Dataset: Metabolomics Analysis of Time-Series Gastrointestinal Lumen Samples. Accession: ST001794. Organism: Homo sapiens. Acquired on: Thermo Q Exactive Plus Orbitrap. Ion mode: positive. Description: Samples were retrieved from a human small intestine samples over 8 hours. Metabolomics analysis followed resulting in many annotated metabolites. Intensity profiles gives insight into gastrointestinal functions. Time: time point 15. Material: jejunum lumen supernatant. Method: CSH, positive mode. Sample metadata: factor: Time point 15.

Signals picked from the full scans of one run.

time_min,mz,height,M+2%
4.40,124.0874,1.2e5,-
4.41,390.3382,5.9e5,-
4.41,214.0314,5.8e5,-
4.41,431.3538,4.3e5,-
4.41,442.3556,2.8e5,-
4.41,213.2284,1.9e5,-
4.42,518.4590,1.5e5,-
4.43,142.0044,3.3e5,-
4.43,488.4482,2.4e5,-
4.44,131.1629,6.1e5,-
4.44,465.3731,3.9e5,-
4.44,460.4169,2.6e5,-
4.44,772.5522,2.0e5,-
4.44,759.6280,1.8e5,-
4.45,469.3307,4.1e5,-
4.45,736.5518,4.1e5,-
4.45,758.5339,2.5e5,-
4.45,414.3019,1.9e5,-
4.46,198.1785,2.1e5,-
4.47,198.1774,3.0e5,-
4.48,398.8991,1.3e5,-
4.49,252.0468,1.4e5,-
4.49,214.0644,1.3e5,-
4.50,214.0309,5.7e5,-
4.50,462.1483,4.3e5,26
4.52,217.1057,1.5e5,-
4.52,688.5539,3.7e5,-
4.52,445.1217,1.2e5,-
4.54,214.1457,6.2e5,-
4.54,308.2963,1.3e5,-
4.55,740.5227,1.9e5,-
4.55,570.5495,1.6e5,-
4.55,509.4095,1.5e5,-
4.55,762.5050,1.5e5,-
4.55,718.5410,7.6e5,11
4.55,198.1775,3.5e5,-
4.57,214.0603,1.2e5,-
4.58,214.0713,2.8e5,-
4.58,214.1166,1.7e5,-
4.58,736.5522,7.3e5,19
4.58,758.5336,5.2e5,14
4.58,826.5215,1.9e5,-
4.58,436.3292,1.8e5,-
4.58,801.6742,1.6e5,-
4.59,576.4682,8.0e5,-
4.59,618.5151,5.0e5,-
4.59,696.5591,4.6e5,-
4.59,759.6270,3.4e5,-
4.59,414.3017,2.7e5,-
4.59,561.3969,2.4e5,-
4.59,196.1599,1.8e5,-
4.59,569.3660,1.3e5,-
4.60,632.5312,4.7e5,-
4.60,445.3693,1.3e5,-
4.61,214.0337,6.6e5,-
4.61,196.1192,1.3e5,-
4.62,744.5570,2.2e5,-
4.62,196.1808,1.7e5,-
4.63,214.1492,6.7e5,-
4.63,214.0646,1.4e5,-
4.64,734.5808,5.7e5,13
4.64,214.1129,1.7e5,-
4.64,801.5515,1.6e5,101
4.64,429.3741,1.5e5,-
4.64,196.1620,1.3e5,-
4.65,756.5627,5.8e5,15
4.65,214.1062,4.4e5,-
4.65,138.1283,1.2e5,-
4.65,346.8822,1.2e5,-
4.66,214.0344,6.6e5,-
4.66,569.3870,1.3e5,-
4.67,225.2101,2.5e5,-
4.68,135.1021,5.7e5,-
4.68,142.0044,3.6e5,-
4.68,786.5759,1.8e5,-
4.69,385.3480,2.7e5,-
4.70,368.3902,1.7e5,-
4.72,850.2551,1.9e5,59
4.72,755.5588,1.8e5,-
4.72,717.5946,5.6e5,-
4.72,429.2418,5.4e5,-
4.72,465.3726,4.5e5,-
4.72,481.3460,3.3e5,-
4.72,978.7645,1.7e5,-
4.73,481.3669,1.5e5,-
4.74,411.3638,2.0e5,-
4.74,963.6048,1.3e5,-
4.74,738.5520,7.0e5,-
4.74,716.5701,5.2e5,-
4.74,983.7199,1.9e5,-
4.77,297.2913,1.5e5,-
4.77,717.5698,1.2e5,-
4.78,512.5057,7.2e5,4
4.78,214.1461,6.3e5,-
4.78,788.6309,6.2e5,15
4.78,415.2740,2.0e5,-
4.78,424.8983,1.7e5,-
4.78,436.3290,1.7e5,-
4.78,410.3878,1.6e5,-
4.78,430.2452,1.5e5,-
